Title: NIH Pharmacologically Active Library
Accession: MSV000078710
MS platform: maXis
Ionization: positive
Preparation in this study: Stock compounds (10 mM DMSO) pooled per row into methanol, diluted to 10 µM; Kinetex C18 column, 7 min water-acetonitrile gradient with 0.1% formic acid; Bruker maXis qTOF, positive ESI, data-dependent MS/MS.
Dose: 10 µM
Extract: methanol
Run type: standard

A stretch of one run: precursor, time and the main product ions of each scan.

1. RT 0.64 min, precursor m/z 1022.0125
289.130 178
309.270 144
404.374 151
413.935 220
480.496 220
519.473 178
524.949 151
528.489 220
710.000 170
780.660 140
781.611 132
943.500 170
943.992 999
944.986 348

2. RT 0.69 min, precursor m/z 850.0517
173.996 185
259.949 336
328.980 194
378.170 199
439.827 232
523.960 260
545.861 275
584.979 175
595.782 256
675.963 232
693.901 180
807.779 199
808.004 999
808.978 279

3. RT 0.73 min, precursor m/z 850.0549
153.988 250
177.871 217
180.969 264
291.943 212
325.832 221
337.938 221
440.010 212
451.953 203
583.997 212
607.680 226
676.014 226
807.117 240
807.994 999
809.019 363

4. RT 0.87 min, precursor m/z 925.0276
247.933 29
321.927 45
431.957 32
453.945 52
454.927 35
545.959 35
565.964 74
566.963 27
677.974 134
678.991 40
789.991 137
790.996 50
922.010 999
923.016 360

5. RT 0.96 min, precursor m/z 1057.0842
132.115 328
136.071 999
158.957 281
370.975 289
503.834 250
692.696 219
766.616 203
861.955 258
881.984 289
884.764 195
943.992 913
944.717 203
944.981 258
975.949 203

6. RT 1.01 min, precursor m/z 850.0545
164.964 141
175.998 123
221.948 137
247.015 200
275.051 158
296.229 120
308.959 134
320.882 151
441.978 134
656.921 162
806.020 141
808.001 999
809.000 222
809.980 165

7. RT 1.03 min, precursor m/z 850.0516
107.967 262
175.011 235
226.002 305
245.847 272
307.146 262
317.178 214
483.572 224
495.722 219
523.941 246
563.980 224
675.973 224
726.004 219
748.528 299
807.998 999

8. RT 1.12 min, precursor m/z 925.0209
247.927 22
319.935 33
321.931 49
453.945 35
545.955 25
565.960 68
566.954 24
675.985 32
677.979 86
678.982 30
789.993 118
790.991 26
922.009 999
923.015 320

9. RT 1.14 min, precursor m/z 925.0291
236.958 22
299.930 26
321.932 26
341.931 28
453.945 30
454.925 29
545.952 23
565.965 41
657.972 32
677.980 102
789.992 130
790.999 24
922.012 999
923.013 387

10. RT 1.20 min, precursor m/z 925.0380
321.932 68
341.927 33
431.965 27
453.945 37
523.963 37
563.961 27
565.962 83
677.974 84
678.965 37
789.988 132
790.979 43
922.011 999
922.225 32
923.011 404

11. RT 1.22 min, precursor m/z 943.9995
315.911 146
395.487 230
442.477 150
452.489 146
480.483 196
516.515 192
565.972 169
602.754 150
704.939 138
713.818 184
794.776 146
831.694 142
936.945 142
944.000 999

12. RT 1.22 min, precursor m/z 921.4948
250.911 228
321.930 181
328.983 146
339.947 236
433.941 230
453.952 217
454.939 159
545.954 221
565.963 525
657.979 166
677.976 999
678.971 159
789.992 954
790.984 268

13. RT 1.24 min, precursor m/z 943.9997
301.211 124
342.888 144
424.482 174
472.978 180
474.702 140
474.789 137
489.538 124
507.522 134
545.972 127
620.434 177
622.846 147
700.945 134
904.073 140
943.990 999

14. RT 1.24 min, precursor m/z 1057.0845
103.923 250
136.075 999
175.082 380
547.936 226
710.239 226
742.778 202
748.735 238
752.951 214
776.673 208
830.025 214
848.678 256
880.915 196
943.992 910
945.008 458

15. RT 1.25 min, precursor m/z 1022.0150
132.993 267
158.959 280
445.908 294
526.478 315
564.501 301
628.676 198
735.554 205
850.953 287
867.750 226
943.933 431
943.997 999
944.956 588
944.998 267
946.982 233

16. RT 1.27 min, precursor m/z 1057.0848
52.075 277
136.072 456
136.121 283
137.077 208
172.035 254
394.857 231
501.878 248
524.949 260
685.913 208
690.733 208
936.829 266
943.997 999
946.089 196
995.984 243

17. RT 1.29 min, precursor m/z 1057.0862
46.979 193
136.077 421
137.075 269
139.046 203
199.018 203
430.865 309
523.928 203
611.134 228
619.799 208
933.664 203
943.984 999
944.086 203
945.001 431
945.132 238

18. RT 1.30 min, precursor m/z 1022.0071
344.161 324
451.469 258
535.508 258
546.735 212
591.728 218
637.951 179
663.154 212
752.633 218
789.985 218
858.038 205
944.000 999
944.099 298
945.009 390
945.989 251

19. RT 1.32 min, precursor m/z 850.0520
319.938 282
334.395 300
337.931 264
385.935 257
418.874 270
451.959 276
543.957 270
570.284 294
583.968 251
613.799 294
671.881 294
806.393 276
807.779 294
808.001 999

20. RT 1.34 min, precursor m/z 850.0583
135.004 259
175.981 284
180.974 339
227.002 247
435.969 308
452.958 284
543.930 240
583.718 308
675.983 432
719.732 247
807.591 271
808.002 999
808.887 240
809.002 389

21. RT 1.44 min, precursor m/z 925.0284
247.935 19
319.943 26
321.927 39
451.948 22
545.965 19
565.967 22
657.978 20
677.975 100
678.969 36
789.988 144
922.011 999
922.147 20
923.011 367
923.145 22

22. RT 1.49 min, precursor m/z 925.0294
249.931 34
250.908 22
258.953 24
321.932 33
431.943 24
545.955 22
565.965 48
675.991 21
677.978 62
678.982 27
789.983 176
790.987 44
922.011 999
923.011 311

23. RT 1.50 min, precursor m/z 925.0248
247.935 21
319.932 23
321.933 29
341.931 27
453.945 20
565.964 47
657.962 27
677.979 71
678.970 26
769.977 24
789.984 103
790.990 40
922.008 999
923.013 296

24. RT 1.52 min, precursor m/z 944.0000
178.015 237
223.894 177
228.923 207
243.938 156
383.098 212
387.986 313
395.455 237
470.859 161
507.486 217
576.150 187
778.254 172
854.643 161
901.998 182
943.994 999

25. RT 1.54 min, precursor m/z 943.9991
197.992 184
231.232 162
371.876 189
465.725 173
498.509 200
506.200 286
507.522 254
545.930 205
572.016 162
648.481 265
659.429 194
660.953 173
724.670 248
943.986 999

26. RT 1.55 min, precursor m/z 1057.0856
136.071 502
139.009 289
139.051 473
290.951 208
625.735 231
707.573 248
762.978 202
789.984 219
834.590 219
943.992 999
944.976 549
945.001 393
977.940 283
1024.871 231

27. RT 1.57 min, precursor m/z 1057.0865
136.073 881
529.153 203
597.386 185
606.096 258
684.064 154
712.909 158
727.759 163
765.079 154
824.706 262
941.679 163
943.985 999
944.934 172
945.002 452
945.114 172

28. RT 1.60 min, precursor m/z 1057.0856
84.068 271
111.096 175
136.073 689
574.723 248
703.956 226
723.630 215
802.042 192
824.884 198
847.264 192
942.485 169
943.984 999
944.976 587
945.963 186
1013.948 192

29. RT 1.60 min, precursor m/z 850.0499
57.086 333
123.008 264
234.967 270
289.960 251
370.411 276
543.952 264
544.982 258
563.948 276
563.995 346
592.450 302
807.858 302
808.006 999
809.021 427
839.744 283

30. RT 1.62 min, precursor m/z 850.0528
350.895 163
388.975 168
431.936 188
504.021 223
563.942 163
563.972 183
655.968 218
675.987 242
677.019 163
710.700 163
759.656 163
808.003 999
808.076 173
809.004 163

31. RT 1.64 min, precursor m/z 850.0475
165.953 229
173.993 186
206.963 306
265.965 213
267.994 207
339.939 186
352.283 224
564.985 197
655.321 191
675.980 317
695.984 393
808.002 999
809.007 339
810.001 207

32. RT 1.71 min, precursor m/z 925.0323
153.983 24
229.919 29
247.932 25
321.928 26
545.950 38
563.960 37
565.954 48
566.953 42
677.977 105
678.973 50
789.984 150
791.005 47
922.012 999
923.014 329

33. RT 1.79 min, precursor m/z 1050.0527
129.051 999
301.224 351
582.748 439
650.972 373
686.785 307
690.770 351
732.810 384
757.967 307
776.634 472
882.002 340
889.543 406
921.977 296
922.847 362
943.977 417

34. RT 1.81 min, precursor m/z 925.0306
291.933 17
319.935 19
321.927 24
341.940 18
453.940 25
545.972 17
565.969 46
566.953 21
677.976 71
678.978 31
789.989 125
790.993 23
922.010 999
923.010 284

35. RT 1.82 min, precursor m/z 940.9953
133.986 702
237.144 609
246.922 624
268.995 562
339.968 562
372.833 671
451.507 671
479.842 515
507.997 999
552.236 578
687.630 624
698.428 734
777.661 905
896.871 531

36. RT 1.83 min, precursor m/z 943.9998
120.986 215
262.007 161
286.035 224
306.850 152
424.970 220
442.490 152
444.984 184
498.492 157
565.968 206
859.316 193
901.990 143
902.076 148
928.600 143
944.000 999

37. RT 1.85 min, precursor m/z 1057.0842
115.094 204
136.074 453
139.051 185
154.077 213
203.074 217
586.757 194
678.962 157
746.673 180
914.324 217
943.986 999
944.991 240
945.070 236
945.998 296
975.284 264

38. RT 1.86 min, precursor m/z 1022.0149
545.535 188
565.968 194
578.714 176
652.822 264
677.827 212
721.084 206
736.267 200
845.579 176
903.021 159
925.122 253
943.989 999
944.983 165
945.006 217
1002.963 194

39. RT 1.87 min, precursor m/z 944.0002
386.459 182
446.901 164
454.918 178
507.916 192
508.486 205
512.700 150
591.244 160
600.299 187
609.133 205
792.001 169
828.569 205
901.998 146
906.966 164
943.992 999

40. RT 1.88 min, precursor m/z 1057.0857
118.111 137
136.074 460
136.100 133
406.912 158
661.705 122
700.660 119
772.004 122
789.997 151
861.067 147
870.255 144
917.027 111
943.994 999
944.958 151
1007.936 126

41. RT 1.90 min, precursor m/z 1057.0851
134.893 216
136.073 327
137.076 240
138.053 216
139.002 222
353.865 257
555.509 257
612.084 240
645.206 210
910.938 205
925.914 210
943.980 999
945.004 356
946.044 251

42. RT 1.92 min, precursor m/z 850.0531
164.919 147
175.992 281
288.008 164
328.980 186
337.956 212
433.020 143
443.725 268
675.942 316
678.988 208
690.702 164
696.982 156
807.993 999
808.996 242
810.491 147

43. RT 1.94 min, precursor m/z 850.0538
153.990 143
215.000 201
289.002 135
460.992 150
484.873 143
544.959 150
675.953 187
676.000 172
693.986 150
696.016 172
808.001 999
808.975 150
809.014 143
809.997 139

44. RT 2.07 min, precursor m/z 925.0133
175.985 23
321.927 31
431.946 24
453.947 66
565.962 69
675.965 27
677.976 76
769.979 24
789.989 133
790.998 63
921.719 24
921.824 24
922.009 999
923.013 422

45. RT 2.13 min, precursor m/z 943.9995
107.969 695
135.007 891
201.039 826
329.243 847
344.659 782
456.809 869
481.836 956
508.006 804
587.702 674
708.759 999
720.139 760
789.975 782
813.377 869
919.295 674

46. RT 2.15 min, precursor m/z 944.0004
107.969 165
177.821 141
329.164 134
395.799 151
424.461 169
481.002 186
482.863 134
592.696 137
624.003 148
656.208 155
690.623 144
764.402 137
774.721 141
943.991 999

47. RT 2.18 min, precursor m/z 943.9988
128.959 158
133.982 135
248.908 104
442.470 117
502.744 123
546.968 126
590.180 126
683.721 142
706.853 120
724.573 113
829.979 148
903.026 151
918.909 142
943.985 999

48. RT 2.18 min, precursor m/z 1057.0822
95.874 285
115.102 254
128.878 227
135.007 180
136.075 539
137.065 227
504.929 248
830.685 169
839.646 180
943.990 999
961.985 264
996.059 211
1004.571 190
1052.898 180

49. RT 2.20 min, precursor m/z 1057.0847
114.105 251
132.988 210
136.073 999
138.049 200
140.067 184
251.187 195
574.761 184
732.955 190
789.995 169
943.981 697
943.996 466
944.065 195
944.130 251
945.991 174

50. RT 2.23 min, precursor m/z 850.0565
127.991 372
250.919 299
277.968 250
311.202 238
328.973 256
340.942 268
353.401 274
413.260 231
451.951 238
543.939 250
612.789 219
716.805 280
724.777 262
808.002 999

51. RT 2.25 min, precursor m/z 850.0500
243.130 203
244.930 182
276.913 208
440.011 213
471.966 193
523.938 203
564.955 203
627.983 203
675.955 193
676.000 276
676.952 187
803.966 250
807.991 999
850.053 187

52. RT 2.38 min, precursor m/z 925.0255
229.916 19
245.943 19
247.942 17
433.949 29
453.953 41
565.959 24
657.963 20
677.974 49
678.974 37
789.989 130
790.994 36
791.980 20
922.008 999
923.011 331

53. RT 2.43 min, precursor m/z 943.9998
322.306 152
442.988 200
451.477 176
480.980 209
508.495 205
527.931 214
545.963 157
603.429 228
615.708 200
650.728 200
651.190 276
901.997 195
937.713 181
943.996 999

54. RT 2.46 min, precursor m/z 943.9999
48.970 187
136.063 255
386.972 159
393.893 159
411.792 178
412.746 197
418.805 192
439.234 159
498.478 197
646.622 163
663.390 178
835.596 163
902.032 202
943.988 999

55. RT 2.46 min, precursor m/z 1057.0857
125.890 203
136.072 643
137.069 231
140.048 192
330.972 175
660.789 237
714.084 192
822.176 175
893.536 175
943.993 999
944.117 226
944.986 638
945.994 220
1039.976 203

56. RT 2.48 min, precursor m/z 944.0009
192.933 241
399.129 141
438.772 191
460.052 186
507.522 295
510.719 195
558.822 204
684.679 177
704.644 173
729.597 145
903.990 168
911.954 182
927.903 150
943.998 999

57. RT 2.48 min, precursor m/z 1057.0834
76.109 116
136.072 879
154.084 120
382.101 127
454.205 160
552.872 145
600.953 174
630.359 185
943.998 999
945.015 247
1016.923 189
1027.901 116
1030.979 145
1039.954 167

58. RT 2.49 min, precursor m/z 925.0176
321.934 25
330.966 20
341.932 36
433.935 31
454.930 20
565.959 42
655.993 22
677.981 59
678.928 24
678.974 22
789.985 102
791.000 32
922.008 999
923.010 217

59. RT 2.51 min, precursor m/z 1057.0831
115.085 294
136.072 881
137.078 220
138.086 191
307.883 166
574.933 176
691.906 215
943.975 999
943.993 896
944.997 450
945.996 309
1021.994 206
1038.700 176
1039.919 196

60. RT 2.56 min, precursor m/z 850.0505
135.009 218
167.948 238
319.031 183
339.943 203
382.899 218
460.987 177
495.674 208
520.794 203
523.974 223
616.104 183
676.993 198
762.973 208
806.755 233
808.001 999
